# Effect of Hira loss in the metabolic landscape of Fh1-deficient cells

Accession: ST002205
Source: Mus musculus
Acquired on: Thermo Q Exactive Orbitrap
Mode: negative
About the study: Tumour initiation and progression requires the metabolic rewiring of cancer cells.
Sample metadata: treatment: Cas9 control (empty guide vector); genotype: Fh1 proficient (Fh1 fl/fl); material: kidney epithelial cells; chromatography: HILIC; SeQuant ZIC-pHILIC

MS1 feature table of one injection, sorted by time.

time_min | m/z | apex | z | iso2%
3.07 | 93.035 | 1.1e6 | - | -
3.07 | 196.073 | 4.9e5 | - | -
3.09 | 144.067 | 3.1e5 | - | -
3.11 | 364.038 | 1.3e5 | - | -
3.13 | 288.121 | 1.2e5 | - | -
3.13 | 194.083 | 9.3e4 | - | -
3.15 | 142.051 | 2.5e5 | - | -
3.15 | 339.984 | 1.6e5 | - | -
3.15 | 134.047 | 8.9e4 | - | -
3.15 | 202.073 | 8.8e4 | - | -
3.21 | 128.031 | 3.5e5 | - | -
3.21 | 216.088 | 2.6e5 | - | -
3.21 | 194.046 | 1.9e5 | - | -
3.21 | 125.097 | 1.1e5 | - | -
3.21 | 140.920 | 8.4e4 | - | -
3.23 | 266.741 | 3.2e5 | - | -
3.23 | 190.037 | 2.3e5 | - | -
3.25 | 146.046 | 1.1e6 | - | -
3.25 | 196.029 | 5.0e5 | - | -
3.25 | 199.073 | 1.9e5 | - | -
3.25 | 270.739 | 1.3e5 | - | -
3.25 | 219.189 | 8.8e4 | - | -
3.27 | 82.954 | 1.0e6 | - | -
3.27 | 130.087 | 8.9e5 | - | -
3.27 | 84.951 | 3.3e5 | - | -
3.27 | 74.025 | 1.4e5 | - | -
3.27 | 163.040 | 8.9e4 | - | -
3.27 | 272.884 | 8.6e4 | - | -
3.27 | 411.091 | 8.4e4 | - | -
3.28 | 256.920 | 1.2e5 | - | -
3.28 | 167.054 | 1.0e5 | - | -
3.28 | 199.134 | 8.5e4 | - | -
3.30 | 279.069 | 2.1e5 | - | -
3.30 | 150.023 | 1.4e5 | - | -
3.30 | 178.018 | 9.3e4 | - | -
3.30 | 258.080 | 9.2e4 | - | -
3.32 | 355.099 | 9.9e4 | - | -
3.34 | 268.740 | 3.4e5 | - | -
3.34 | 264.743 | 1.7e5 | - | -
3.34 | 215.010 | 1.6e5 | - | -
